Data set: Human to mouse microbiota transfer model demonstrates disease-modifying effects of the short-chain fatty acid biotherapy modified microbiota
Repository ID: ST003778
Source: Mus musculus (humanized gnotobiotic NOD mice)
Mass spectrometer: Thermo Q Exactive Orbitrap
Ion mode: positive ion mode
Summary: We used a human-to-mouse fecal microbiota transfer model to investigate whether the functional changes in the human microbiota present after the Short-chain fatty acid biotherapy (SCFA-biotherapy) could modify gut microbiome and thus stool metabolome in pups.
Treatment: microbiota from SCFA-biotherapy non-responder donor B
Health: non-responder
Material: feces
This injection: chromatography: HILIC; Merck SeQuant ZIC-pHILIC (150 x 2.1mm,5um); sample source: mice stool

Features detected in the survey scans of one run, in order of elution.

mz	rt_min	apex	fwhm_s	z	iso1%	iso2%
357.3015	3.43	4.9e6	21	1	29	-
327.2327	3.43	4.3e6	21	-	-	-
485.2879	3.43	3.2e6	20	1	26	-
538.2906	3.43	3.0e6	58	-	-	-
403.2851	3.43	2.4e6	30	-	-	-
443.3524	3.43	2.4e6	39	-	-	-
459.3477	3.43	2.2e6	45	-	-	-
379.2841	3.43	1.8e6	20	-	-	-
364.2856	3.43	1.2e6	26	-	-	-
301.2165	3.43	1.1e6	27	-	-	-
511.3042	3.44	1.8e6	19	-	-	-
447.3829	3.44	1.5e6	31	1	45	-
401.2692	3.44	1.2e6	35	-	-	-
445.3338	3.44	1.1e6	63	-	-	-
317.2881	3.46	2.7e6	21	-	-	-
335.2585	3.46	2.0e6	48	-	-	-
551.2660	3.46	1.8e6	38	-	-	-
471.2734	3.46	1.8e6	23	-	-	-
559.3873	3.46	1.4e6	28	-	-	-
165.1279	3.46	1.2e6	53	-	-	-
425.3060	3.46	1.1e6	32	-	-	-
181.1592	3.47	1.2e6	16	-	-	-
387.2934	3.47	1.2e6	51	-	-	-
476.3408	3.47	1.2e6	20	-	-	-
467.2774	3.47	1.1e6	19	-	-	-
315.2714	3.49	3.7e6	25	-	-	-
579.3184	3.49	1.7e6	24	-	-	-
343.2276	3.49	1.5e6	28	-	-	-
475.3417	3.49	1.3e6	29	-	-	-
325.2934	3.49	1.1e6	62	-	-	-
300.2627	3.50	2.9e6	24	-	-	-
294.2152	3.50	1.9e6	23	-	-	-
259.2061	3.50	1.6e6	26	-	-	-
477.3582	3.50	1.1e6	33	-	-	-
569.3351	3.52	2.4e6	20	1	36	-
526.3129	3.52	2.0e6	26	-	-	-
608.4627	3.52	2.0e6	6	-	-	-
441.3377	3.52	1.6e6	44	-	-	-
375.2519	3.52	1.6e6	22	-	-	-
422.3107	3.52	1.3e6	17	-	-	-
324.2902	3.53	5.0e6	59	-	-	-
371.2792	3.53	4.2e6	47	-	-	-
386.2908	3.53	3.4e6	37	-	-	-
946.5292	3.53	3.4e6	30	1	67	-
264.2408	3.53	2.6e6	30	-	-	-
271.2275	3.53	2.6e6	14	-	-	-
525.3094	3.53	2.4e6	20	-	-	-
265.2535	3.53	2.3e6	22	-	-	-
288.2539	3.53	1.9e6	17	-	-	-
296.2577	3.53	1.9e6	17	-	-	-
462.3627	3.53	1.5e6	34	-	-	-
311.2221	3.55	5.3e6	29	1	24	-
489.2793	3.55	4.6e6	24	-	-	-
376.2597	3.55	2.4e6	29	-	-	-
573.4020	3.55	1.9e6	32	-	-	-
298.2735	3.55	1.9e6	19	-	-	-
319.2261	3.55	1.7e6	28	-	-	-
301.2747	3.55	1.7e6	15	-	-	-
431.3136	3.55	1.3e6	27	-	-	-
425.3419	3.55	1.3e6	62	-	-	-
328.2494	3.56	4.6e6	18	1	36	-
695.3074	3.56	2.7e6	61	1	46	-
370.2693	3.56	1.5e6	14	-	-	-
269.2118	3.56	1.2e6	28	-	-	-
515.3258	3.56	1.1e6	22	-	-	-
275.2011	3.58	2.6e6	41	-	-	-
326.3062	3.58	2.1e6	57	1	25	-
413.3427	3.58	1.4e6	33	-	-	-
279.1596	3.58	1.3e6	48	-	-	-
321.2427	3.58	1.3e6	66	-	-	-
317.2103	3.58	1.3e6	29	-	-	-
349.2376	3.58	1.3e6	41	-	-	-
567.3196	3.58	1.2e6	24	-	-	-
478.3567	3.58	1.1e6	48	-	-	-
555.3190	3.58	1.1e6	26	-	-	-
367.2477	3.59	2.4e6	33	1	31	-
599.3422	3.59	1.6e6	19	-	-	-
614.3079	3.59	1.3e6	33	-	-	-
195.1386	3.61	1.8e6	52	-	-	-
524.2773	3.61	1.3e6	18	-	-	-
488.2400	3.62	2.8e6	34	-	-	-
325.2742	3.62	1.4e6	77	-	-	-
883.4123	3.62	1.3e6	52	-	-	-
694.5433	3.62	1.1e6	16	-	-	-
261.2218	3.64	5.1e6	33	1	28	-
415.2115	3.64	3.2e6	42	1	43	-
337.2362	3.64	2.8e6	20	1	28	-
109.1013	3.64	1.6e6	44	-	-	-
439.3215	3.64	1.5e6	16	-	-	-
542.4064	3.64	1.2e6	33	-	-	-
543.2820	3.65	2.6e6	21	1	39	-
510.2716	3.65	2.0e6	23	-	-	-
173.1178	3.65	1.9e6	18	-	-	-
584.3244	3.65	1.6e6	55	-	-	-
155.1071	3.65	1.5e6	67	-	-	-
502.3532	3.65	1.3e6	18	-	-	-
585.3305	3.65	1.2e6	19	-	-	-
527.2857	3.65	1.2e6	15	-	-	-
473.3269	3.65	1.1e6	35	-	-	-
369.2638	3.67	5.4e6	55	-	-	-
